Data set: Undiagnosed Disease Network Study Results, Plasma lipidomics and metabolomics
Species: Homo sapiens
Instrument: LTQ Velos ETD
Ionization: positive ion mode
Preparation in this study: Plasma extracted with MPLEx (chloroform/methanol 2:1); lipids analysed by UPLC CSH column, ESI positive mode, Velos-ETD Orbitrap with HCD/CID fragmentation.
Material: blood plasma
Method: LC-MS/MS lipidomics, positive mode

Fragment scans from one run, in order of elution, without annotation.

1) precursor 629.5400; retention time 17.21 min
moz <- c(203.1474, 204.1928, 269.2721, 270.2463, 271.2533, 339.3272, 341.3315, 342.3470, 343.3292, 344.2454, 395.3252, 396.3651, 611.6140, 612.5854)
relInt <- c(3, 2, 6, 7, 2, 1, 80, 100, 26, 2, 2, 2, 3, 3)

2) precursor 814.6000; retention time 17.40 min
moz <- c(95.0857, 124.9998, 184.0740, 185.0769, 203.1787, 341.3052, 342.3092, 343.3120, 458.2380, 502.3299, 628.5374, 629.5437, 631.4722, 814.5931)
relInt <- c(5, 5, 100, 6, 5, 17, 25, 10, 7, 7, 6, 33, 8, 19)

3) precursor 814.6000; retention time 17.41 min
moz <- c(342.3155, 627.6386, 628.7104, 629.5813, 715.5930, 716.6655, 754.4928, 755.6020, 756.6727, 771.1090)
relInt <- c(2, 14, 38, 100, 2, 1, 1, 1, 2, 2)

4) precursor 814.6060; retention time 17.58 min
moz <- c(502.3638, 503.4319, 544.3403, 627.5677, 628.6464, 629.5756, 630.3848, 673.5564, 674.5840, 754.6035, 755.6582, 756.6067, 782.7737, 797.6402)
relInt <- c(8, 4, 5, 10, 19, 100, 3, 23, 4, 4, 3, 47, 3, 2)

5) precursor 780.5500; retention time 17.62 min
moz <- c(184.0592, 595.5494, 596.5589, 597.5496, 719.6089, 720.5588, 721.5372)
relInt <- c(50, 3, 13, 4, 11, 100, 32)

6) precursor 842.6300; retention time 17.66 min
moz <- c(464.3973, 502.4170, 600.4127, 659.5024, 771.6482, 782.6778, 783.5571, 784.7676, 794.1017, 804.6489, 805.8006, 806.6393, 824.6508, 825.6919)
relInt <- c(10, 12, 10, 10, 4, 9, 25, 24, 4, 100, 24, 7, 12, 13)

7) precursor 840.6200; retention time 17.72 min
moz <- c(184.1665, 502.4128, 653.7060, 654.5695, 655.6572, 737.2107, 780.7055, 781.6189, 782.6161, 804.6372, 805.5384, 806.4655, 822.8980, 823.7169)
relInt <- c(9, 14, 10, 16, 89, 8, 27, 85, 100, 12, 11, 8, 16, 22)

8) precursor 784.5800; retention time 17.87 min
moz <- c(184.0659, 185.0425, 186.0315, 723.5914, 724.5355, 725.5352)
relInt <- c(100, 17, 2, 2, 16, 9)

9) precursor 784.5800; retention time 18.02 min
moz <- c(184.0423, 185.0363, 185.9870, 724.5739, 725.5066)
relInt <- c(100, 16, 2, 5, 3)

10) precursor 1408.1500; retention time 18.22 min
moz <- c(367.1804, 685.6073, 686.6417, 703.7400, 704.5837, 705.5114, 706.5357, 717.6326, 718.6229, 807.7325, 886.7678, 887.6621, 888.5828, 889.6312)
relInt <- c(1, 2, 3, 89, 100, 22, 2, 3, 4, 1, 54, 74, 20, 2)

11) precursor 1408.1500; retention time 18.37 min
moz <- c(367.1165, 685.6617, 686.6515, 703.7207, 704.6945, 705.6567, 717.7479, 718.7015, 807.8513, 886.7291, 887.7802, 888.7587)
relInt <- c(2, 3, 2, 95, 100, 17, 4, 5, 1, 60, 86, 16)

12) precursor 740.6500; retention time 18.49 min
moz <- c(184.0483, 185.0385, 186.0251, 599.5293, 680.6764, 681.6290, 710.8502, 721.7361, 722.7288)
relInt <- c(100, 21, 7, 7, 2, 2, 11, 6, 10)

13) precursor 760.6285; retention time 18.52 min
moz <- c(125.0002, 146.9823, 184.0740, 185.0777, 186.0784, 537.5716, 555.5830, 577.5648, 578.5705, 701.5580, 760.6330)
relInt <- c(1, 11, 33, 8, 3, 3, 2, 100, 2, 38, 2)

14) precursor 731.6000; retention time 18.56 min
moz <- c(184.0528, 185.0676, 186.0566, 682.3731, 713.7166)
relInt <- c(100, 26, 11, 5, 15)

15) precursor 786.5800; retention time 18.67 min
moz <- c(120.9662, 125.0002, 127.0046, 164.0087, 184.0739, 185.0775, 186.0781, 187.0816, 623.5053, 645.4857)
relInt <- c(1, 5, 1, 1, 100, 38, 34, 6, 1, 3)

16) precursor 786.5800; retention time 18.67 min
moz <- c(184.0854, 185.0393, 186.0529, 187.0257, 498.5289, 645.5150, 743.6486)
relInt <- c(100, 42, 33, 7, 1, 11, 14)

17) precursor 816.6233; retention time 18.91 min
moz <- c(184.1308, 335.3242, 502.3734, 631.7124, 675.6860, 688.7699, 736.0941, 746.8405, 758.7167, 759.7598, 780.6743, 781.3751)
relInt <- c(5, 2, 3, 15, 16, 2, 1, 1, 100, 1, 1, 2)

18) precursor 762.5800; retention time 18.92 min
moz <- c(125.0001, 127.0042, 184.0738, 185.0775, 186.0782, 187.0816, 188.0833)
relInt <- c(4, 2, 100, 45, 46, 10, 2)

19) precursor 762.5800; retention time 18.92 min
moz <- c(184.0789, 185.0605, 186.0541, 187.0560, 188.1472, 499.5111)
relInt <- c(100, 44, 46, 13, 2, 2)

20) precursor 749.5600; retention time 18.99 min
moz <- c(360.1918, 380.1944, 388.3925, 389.3061, 390.4375, 391.3475, 503.2612, 576.5933, 608.7654, 621.1360, 623.7368, 625.6972, 649.6014, 731.4649)
relInt <- c(13, 31, 31, 70, 30, 45, 16, 14, 36, 100, 22, 19, 21, 55)

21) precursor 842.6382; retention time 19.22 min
moz <- c(98.0685, 146.9823, 184.0737, 226.2339, 261.1566, 395.8411, 402.3032, 637.5204, 659.5035, 694.1716, 760.9603, 783.5023, 801.9045, 824.1232)
relInt <- c(4, 37, 69, 5, 4, 4, 4, 20, 100, 4, 5, 11, 4, 4)

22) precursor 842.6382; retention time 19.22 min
moz <- c(184.2075, 656.7273, 657.6978, 659.6622, 783.6118, 784.7000)
relInt <- c(2, 1, 3, 13, 100, 59)

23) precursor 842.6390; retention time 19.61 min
moz <- c(184.0376, 528.3847, 532.4862, 544.4608, 550.4598, 656.7547, 657.6296, 659.6834, 701.5962, 750.5431, 782.6094, 783.5880, 784.6672, 807.4590)
relInt <- c(13, 2, 2, 2, 1, 1, 5, 2, 2, 1, 12, 67, 100, 1)

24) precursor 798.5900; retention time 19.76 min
moz <- c(184.0974, 185.0603, 186.0291, 511.3985, 656.6493, 673.6880, 674.6472, 738.6266, 739.6202, 754.6174, 755.5967)
relInt <- c(100, 15, 2, 1, 1, 1, 2, 6, 3, 6, 3)

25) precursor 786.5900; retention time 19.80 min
moz <- c(184.0809, 185.0052, 186.0298, 367.2785, 661.7232, 662.6852, 743.5014)
relInt <- c(100, 18, 3, 2, 1, 1, 6)

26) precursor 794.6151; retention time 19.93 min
moz <- c(125.0003, 146.9823, 184.0739, 185.0775, 589.5215, 590.5246, 611.5026, 612.5065, 735.4966)
relInt <- c(4, 13, 100, 3, 6, 2, 13, 4, 4)

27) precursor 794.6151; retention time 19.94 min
moz <- c(184.0952, 611.6088, 734.9094, 735.6276)
relInt <- c(39, 17, 8, 100)

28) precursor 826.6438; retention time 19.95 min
moz <- c(183.9979, 462.4172, 464.4259, 641.7122, 765.3218, 767.1753, 767.8403, 768.7780, 779.0220, 782.7289, 791.0092, 794.6000, 808.6796, 809.9348)
relInt <- c(34, 16, 19, 28, 23, 70, 100, 84, 18, 20, 21, 22, 35, 18)

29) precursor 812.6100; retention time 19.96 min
moz <- c(184.0294, 185.0468, 186.0684, 523.5024, 529.3831, 751.6519, 752.5609, 753.5538, 769.5670)
relInt <- c(100, 17, 2, 1, 1, 2, 18, 9, 2)

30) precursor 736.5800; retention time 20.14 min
moz <- c(125.0002, 184.0739, 185.0774, 186.0781)
relInt <- c(4, 100, 24, 10)

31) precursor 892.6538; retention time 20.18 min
moz <- c(490.4043, 549.9384, 611.7440, 756.6720, 760.7006, 761.7214, 832.7809, 833.6518, 834.6648, 874.7416, 875.7477)
relInt <- c(2, 1, 1, 2, 2, 8, 4, 12, 100, 3, 1)

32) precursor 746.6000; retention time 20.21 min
moz <- c(184.0784, 185.0282, 186.0746, 386.3070, 463.2024, 481.2460, 506.2704, 605.5379, 623.5621, 703.4991, 704.1386)
relInt <- c(86, 20, 5, 6, 2, 4, 1, 17, 8, 100, 2)

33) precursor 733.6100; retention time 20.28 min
moz <- c(125.0001, 184.0736, 185.0773, 186.0780)
relInt <- c(3, 100, 26, 10)

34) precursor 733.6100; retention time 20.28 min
moz <- c(184.0957, 185.0692, 186.0608, 609.5874, 715.6395)
relInt <- c(100, 29, 10, 1, 17)

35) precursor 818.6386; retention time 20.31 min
moz <- c(184.0132, 552.4660, 639.0791, 676.2857, 677.5712, 690.0737, 691.0175, 741.6907, 758.6691, 759.6647, 760.7067, 783.5173, 800.7057, 801.7829)
relInt <- c(13, 2, 1, 3, 3, 1, 1, 1, 7, 32, 100, 1, 1, 2)

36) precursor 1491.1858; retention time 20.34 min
moz <- c(713.6296, 731.6298, 745.6607, 760.6157, 761.3295, 774.7306, 863.7223, 884.6222, 914.8347, 943.6746, 1432.1707)
relInt <- c(2, 50, 3, 73, 2, 9, 2, 1, 1, 100, 1)

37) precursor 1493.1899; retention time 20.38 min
moz <- c(714.8274, 731.7015, 732.7292, 733.7357, 746.7816, 760.7102, 761.7062, 762.6743, 774.7936, 775.7046, 776.6943, 943.7832, 944.8193, 945.7848)
relInt <- c(2, 34, 57, 25, 4, 53, 74, 33, 5, 9, 5, 53, 100, 62)

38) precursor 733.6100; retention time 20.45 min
moz <- c(98.9839, 125.0000, 184.0737, 185.0774, 186.0781, 292.3003)
relInt <- c(1, 4, 100, 25, 11, 1)

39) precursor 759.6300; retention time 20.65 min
moz <- c(184.0594, 185.0318, 186.0928, 741.7153)
relInt <- c(100, 32, 12, 19)

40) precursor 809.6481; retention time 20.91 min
moz <- c(125.0001, 146.9822, 147.9851, 184.0738, 430.3971, 465.2445, 466.2390, 506.0997, 603.5367, 604.5405, 625.5187, 626.5219, 749.5144, 750.5154)
relInt <- c(4, 57, 3, 100, 2, 2, 2, 2, 11, 21, 21, 44, 5, 15)

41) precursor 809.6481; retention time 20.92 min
moz <- c(184.1124, 625.6287, 626.6699, 749.6430, 750.6320)
relInt <- c(4, 13, 11, 100, 67)

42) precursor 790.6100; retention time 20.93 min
moz <- c(125.0000, 184.0738, 185.0774, 186.0781, 187.0815, 188.0835)
relInt <- c(4, 100, 42, 38, 7, 1)

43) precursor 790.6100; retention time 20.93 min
moz <- c(184.0861, 185.0626, 186.0789, 187.0291, 188.0840, 527.4959, 649.6947, 747.6714, 761.0486)
relInt <- c(100, 43, 37, 7, 1, 2, 2, 3, 1)

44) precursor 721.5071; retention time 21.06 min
moz <- c(184.0659, 185.1357, 281.3175, 283.3419, 519.4890, 531.3252, 591.4749, 596.7139, 597.7206, 663.5359, 686.3633, 703.6317, 704.6194, 709.3274)
relInt <- c(100, 21, 9, 7, 3, 3, 4, 6, 15, 4, 5, 8, 6, 4)

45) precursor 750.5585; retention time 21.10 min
moz <- c(91.0540, 124.9998, 146.9821, 184.0738, 185.0774, 186.0779, 359.2607, 361.2748, 387.2899, 495.2578, 551.3291, 604.5400, 607.3967, 626.5239)
relInt <- c(1, 3, 11, 100, 23, 9, 1, 2, 6, 1, 2, 3, 2, 5)

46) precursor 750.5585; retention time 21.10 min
moz <- c(184.0592, 185.0387, 364.2508, 387.4122, 390.2588, 392.2631, 603.5762, 625.5580, 626.6099, 651.5266, 663.5274, 706.6303, 707.6365, 732.5592)
relInt <- c(100, 20, 22, 6, 13, 7, 4, 95, 68, 6, 16, 6, 6, 7)

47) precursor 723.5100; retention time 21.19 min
moz <- c(184.1508, 185.1297, 186.1355, 593.4407, 598.6299, 599.5443, 603.6527, 625.5862, 663.4877, 664.5178, 704.7668, 705.6749, 706.6349, 714.7828)
relInt <- c(7, 4, 3, 4, 21, 26, 10, 100, 23, 35, 8, 17, 10, 5)

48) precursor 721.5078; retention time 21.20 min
moz <- c(98.9857, 125.0003, 132.8618, 138.9651, 184.0738, 185.0773, 186.0784, 242.1049, 251.0392, 326.8555, 355.4393, 422.2438, 484.4138, 517.2928)
relInt <- c(1, 2, 1, 1, 100, 31, 16, 1, 1, 1, 1, 1, 1, 1)

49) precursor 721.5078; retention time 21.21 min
moz <- c(184.0418, 185.1568, 186.1633, 255.2669, 463.4476, 469.4458, 479.5451, 480.4815, 481.4688, 482.5178, 575.7599, 597.6799, 661.4888, 703.7454)
relInt <- c(100, 34, 17, 2, 3, 2, 4, 5, 3, 2, 2, 5, 4, 2)

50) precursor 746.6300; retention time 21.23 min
moz <- c(184.1226, 185.0227, 603.7017, 604.6901, 605.6011, 727.7545, 728.7058)
relInt <- c(100, 9, 9, 45, 70, 8, 8)

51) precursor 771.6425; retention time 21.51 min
moz <- c(184.0546, 185.0364, 367.2215, 630.6187, 710.6032, 711.5922, 712.5687, 753.6862)
relInt <- c(100, 2, 1, 3, 4, 22, 6, 15)

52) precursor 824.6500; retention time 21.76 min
moz <- c(184.0555, 185.0349, 186.0180, 283.2925, 506.5042, 554.4918, 640.6894, 641.6585, 681.8040, 683.6326, 763.6692, 764.6664, 765.6469, 781.6237)
relInt <- c(100, 24, 8, 2, 3, 1, 4, 7, 6, 2, 2, 27, 48, 11)

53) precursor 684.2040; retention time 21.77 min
moz <- c(149.0454, 207.0331, 221.0852, 225.0438, 239.0957, 266.2850, 281.0518, 285.0104, 299.0625, 341.0190, 355.0712, 359.0296, 400.9858, 429.0901)
relInt <- c(34, 8, 45, 31, 18, 41, 20, 23, 15, 100, 67, 88, 17, 30)

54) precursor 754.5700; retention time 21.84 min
moz <- c(295.3518, 361.3232, 362.3098, 363.3109, 392.3638, 393.3431, 394.3226, 613.7242, 734.6434, 735.7322, 736.6754)
relInt <- c(1, 15, 24, 14, 71, 100, 51, 2, 1, 22, 35)

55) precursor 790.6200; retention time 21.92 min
moz <- c(184.1072, 185.0029, 186.0308, 343.2320, 525.3979, 747.5233, 768.3092)
relInt <- c(100, 16, 2, 2, 1, 11, 1)

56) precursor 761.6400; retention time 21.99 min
moz <- c(184.0385, 185.0334, 186.0526, 742.7772, 743.7012)
relInt <- c(100, 29, 9, 6, 16)

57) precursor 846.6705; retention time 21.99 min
moz <- c(184.1470, 504.4713, 661.7604, 684.8160, 786.8277, 787.8164, 788.7872, 816.7875)
relInt <- c(5, 1, 11, 1, 2, 11, 100, 2)

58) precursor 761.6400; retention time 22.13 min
moz <- c(184.0707, 185.0599, 186.1435, 742.7231, 743.7297)
relInt <- c(100, 26, 13, 4, 18)

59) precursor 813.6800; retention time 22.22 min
moz <- c(184.0674, 185.0753, 186.0901, 794.7798, 795.7878)
relInt <- c(100, 20, 3, 21, 9)

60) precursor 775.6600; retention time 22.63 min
moz <- c(184.0651, 185.0163, 186.0443, 650.6707, 756.7230, 757.7231)
relInt <- c(100, 19, 3, 1, 16, 8)

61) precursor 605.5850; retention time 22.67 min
moz <- c(299.3095, 300.3232, 345.4244, 346.4174, 569.7551, 570.6589, 586.7791, 588.5862)
relInt <- c(61, 3, 3, 51, 5, 66, 3, 100)

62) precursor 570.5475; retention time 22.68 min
moz <- c(121.1428, 123.1256, 135.1630, 137.1519, 149.1419, 151.2004, 225.2217, 253.2866, 254.2968, 272.3270, 299.3045, 328.3994, 496.5600, 553.4503)
relInt <- c(5, 6, 9, 5, 6, 4, 51, 4, 25, 100, 46, 19, 9, 8)

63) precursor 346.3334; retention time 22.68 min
moz <- c(81.0881, 97.1181, 98.1175, 100.1249, 111.0807, 121.0982, 123.0917, 135.0905, 136.0930, 163.2094, 253.2833, 254.2974, 271.2835, 272.3177)
relInt <- c(9, 9, 5, 5, 4, 20, 4, 22, 6, 4, 8, 53, 11, 100)

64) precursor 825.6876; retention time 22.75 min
moz <- c(184.0773, 185.0856, 642.6569, 764.8755, 765.7067, 766.6697, 796.5421, 807.8564)
relInt <- c(100, 2, 1, 2, 11, 18, 2, 22)

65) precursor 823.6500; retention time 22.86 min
moz <- c(146.9823, 184.0739, 185.0774, 617.6047, 618.6002, 638.5856, 639.5900, 640.5930, 762.5792, 763.5829, 764.5845, 823.6572)
relInt <- c(10, 41, 4, 1, 3, 11, 48, 81, 3, 40, 100, 28)

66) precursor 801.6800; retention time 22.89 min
moz <- c(184.0624, 185.0498, 186.0640, 782.7637, 783.7795, 801.6743)
relInt <- c(100, 14, 2, 15, 6, 2)

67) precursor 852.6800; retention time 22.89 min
moz <- c(125.0002, 184.0740, 185.0775, 186.0782, 852.6864)
relInt <- c(4, 100, 20, 6, 7)

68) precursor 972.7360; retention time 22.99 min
moz <- c(546.5770, 612.6124, 630.6700, 648.6867, 667.7061, 810.7020, 836.7442, 887.7752, 912.6870, 913.9124, 914.8413, 936.8730, 954.8050, 955.6394)
relInt <- c(4, 1, 57, 15, 2, 4, 3, 2, 5, 3, 1, 2, 100, 2)

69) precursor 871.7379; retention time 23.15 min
moz <- c(633.4514, 688.5994, 689.6738, 811.3264, 812.6526, 813.7178, 835.7519, 836.7003, 852.7425, 853.6395, 854.5414, 855.5993, 858.8179, 860.5354)
relInt <- c(6, 100, 6, 6, 77, 54, 7, 4, 7, 12, 8, 4, 5, 7)

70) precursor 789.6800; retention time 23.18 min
moz <- c(184.1008, 185.0495, 186.0661, 770.7717, 771.8055)
relInt <- c(100, 17, 2, 16, 7)

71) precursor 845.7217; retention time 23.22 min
moz <- c(104.1074, 184.0739, 185.0783, 264.2694, 491.7997, 492.2953, 520.8313, 521.3329, 521.8302, 522.3350, 612.6099, 613.6114, 637.3740, 768.5606)
relInt <- c(10, 100, 6, 7, 6, 7, 9, 16, 14, 6, 17, 11, 4, 4)

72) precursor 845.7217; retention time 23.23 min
moz <- c(184.1244, 521.0820, 522.1412, 530.1196, 531.0919, 630.7443, 631.7990, 753.9261, 806.9413, 815.5555, 816.5181, 827.8348, 836.5393, 837.2826)
relInt <- c(11, 6, 6, 23, 26, 38, 19, 8, 12, 14, 33, 21, 100, 35)

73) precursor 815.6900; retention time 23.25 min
moz <- c(184.0828, 185.0745, 186.1054, 514.0781, 604.8020, 605.5825, 691.7587, 796.8806, 797.8087, 806.7785)
relInt <- c(100, 24, 11, 2, 1, 2, 1, 2, 26, 1)

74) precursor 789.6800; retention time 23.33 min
moz <- c(184.0424, 185.0405, 186.0545, 770.7148, 771.7765)
relInt <- c(100, 17, 3, 17, 8)

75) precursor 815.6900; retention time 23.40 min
moz <- c(184.0574, 185.0373, 186.0386, 797.6702)
relInt <- c(100, 29, 9, 31)

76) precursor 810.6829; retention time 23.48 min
moz <- c(125.0003, 146.9824, 184.0740, 185.0780, 262.2523, 263.2538, 264.2697, 278.2854, 283.2653, 586.5901, 626.5857, 627.5905, 750.5802, 751.5830)
relInt <- c(3, 14, 100, 5, 2, 1, 6, 4, 3, 2, 55, 57, 22, 27)

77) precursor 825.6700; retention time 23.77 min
moz <- c(146.9824, 184.0739, 619.6222, 620.6227, 640.6025, 641.6062, 642.6092, 764.5977, 765.5987, 766.6008, 767.6005, 825.6767)
relInt <- c(10, 2, 2, 2, 12, 58, 71, 4, 62, 100, 2, 26)

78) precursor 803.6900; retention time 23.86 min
moz <- c(184.0298, 185.0468, 186.0043, 784.7017, 785.7584)
relInt <- c(100, 14, 2, 14, 8)

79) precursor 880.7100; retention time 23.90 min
moz <- c(184.0383, 185.0347, 186.0410, 592.5725, 593.5733, 594.5548, 696.7333, 697.8606, 819.5787, 820.7319, 821.7228, 837.8758, 861.7598, 862.6209)
relInt <- c(100, 17, 5, 3, 3, 1, 2, 2, 1, 4, 5, 1, 2, 1)

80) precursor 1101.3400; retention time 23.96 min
moz <- c(237.1667, 756.1738, 829.0963, 830.4054, 1038.2026, 1041.0621, 1044.0248, 1050.1750, 1051.6927, 1052.4464, 1063.8732, 1065.7289, 1082.9795, 1083.9148)
relInt <- c(7, 3, 2, 5, 2, 1, 2, 2, 24, 100, 2, 2, 3, 3)

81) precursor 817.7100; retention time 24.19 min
moz <- c(184.0800, 185.0743, 186.0935, 799.7738)
relInt <- c(100, 28, 10, 32)

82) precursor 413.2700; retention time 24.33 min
moz <- c(171.0430, 189.0740, 255.0349, 283.1767, 301.1543, 313.1526, 325.1861, 352.6700, 353.3525, 394.4424, 395.2791)
relInt <- c(6, 5, 3, 3, 100, 24, 3, 3, 4, 5, 16)

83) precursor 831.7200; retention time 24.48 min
moz <- c(184.0862, 185.0534, 186.1071, 575.6257, 751.0015, 757.5867, 771.5601, 772.8003, 773.6753, 801.3537, 813.0572, 813.8581, 821.1884, 821.8875)
relInt <- c(100, 25, 8, 1, 2, 1, 4, 3, 1, 1, 4, 34, 1, 1)

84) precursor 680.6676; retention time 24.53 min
moz <- c(311.3511, 325.3145, 422.4885, 604.6755, 620.4642, 621.4707, 622.6509, 624.4283, 644.6053, 662.6735, 663.4569, 664.1561, 672.0245, 672.9901)
relInt <- c(11, 7, 6, 6, 13, 6, 14, 6, 9, 100, 30, 5, 10, 8)

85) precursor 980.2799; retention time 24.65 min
moz <- c(149.0454, 221.0852, 225.0437, 239.0959, 281.0518, 285.0104, 299.0627, 341.0190, 344.9776, 355.0713, 359.0297, 400.9861, 415.0382, 429.0900)
relInt <- c(84, 100, 63, 34, 98, 34, 83, 94, 19, 94, 85, 19, 46, 29)

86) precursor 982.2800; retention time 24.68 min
moz <- c(149.0452, 221.0853, 225.0437, 239.0955, 281.0516, 285.0104, 299.0625, 341.0185, 342.0186, 343.0155, 355.0714, 357.0695, 359.0299, 415.0381)
relInt <- c(100, 93, 60, 37, 97, 34, 87, 74, 36, 36, 78, 37, 67, 35)

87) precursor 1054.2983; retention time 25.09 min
moz <- c(149.0452, 221.0849, 225.0435, 239.0956, 266.9993, 281.0517, 285.0103, 299.0625, 341.0188, 344.9776, 355.0709, 359.0293, 400.9858, 415.0376)
relInt <- c(59, 83, 47, 29, 14, 78, 38, 63, 57, 17, 100, 48, 19, 34)

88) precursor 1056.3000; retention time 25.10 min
moz <- c(149.0453, 221.0850, 225.0434, 239.0954, 281.0515, 282.0522, 283.0501, 285.0106, 299.0626, 341.0183, 355.0709, 356.0705, 357.0689, 359.0287)
relInt <- c(83, 91, 54, 36, 72, 25, 27, 37, 72, 53, 100, 43, 39, 45)

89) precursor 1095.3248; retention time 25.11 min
moz <- c(1011.6797, 1033.6514, 1036.2667, 1037.1378, 1059.9662, 1066.9258, 1067.7449, 1068.4574, 1069.2416, 1072.8384, 1076.7882, 1078.0594, 1079.0382, 1081.7496)
relInt <- c(22, 21, 54, 19, 24, 23, 25, 23, 24, 32, 60, 100, 84, 23)

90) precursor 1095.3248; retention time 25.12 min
moz <- c(908.7880, 1021.0079, 1034.8525, 1035.8214, 1036.7899, 1054.0802, 1062.6646, 1064.9706, 1074.9803, 1076.0438, 1077.0620, 1077.9039, 1078.9823, 1082.1836)
relInt <- c(22, 24, 41, 44, 24, 22, 24, 36, 57, 92, 86, 100, 22, 20)

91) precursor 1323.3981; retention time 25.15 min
moz <- c(223.0643, 237.0797, 238.0815, 239.0762, 260.8451, 331.2197, 347.4210, 454.9157, 475.2765, 658.1027, 754.3623, 841.7466, 1008.3487, 1258.5421)
relInt <- c(15, 100, 17, 12, 8, 6, 6, 7, 7, 6, 8, 7, 7, 6)
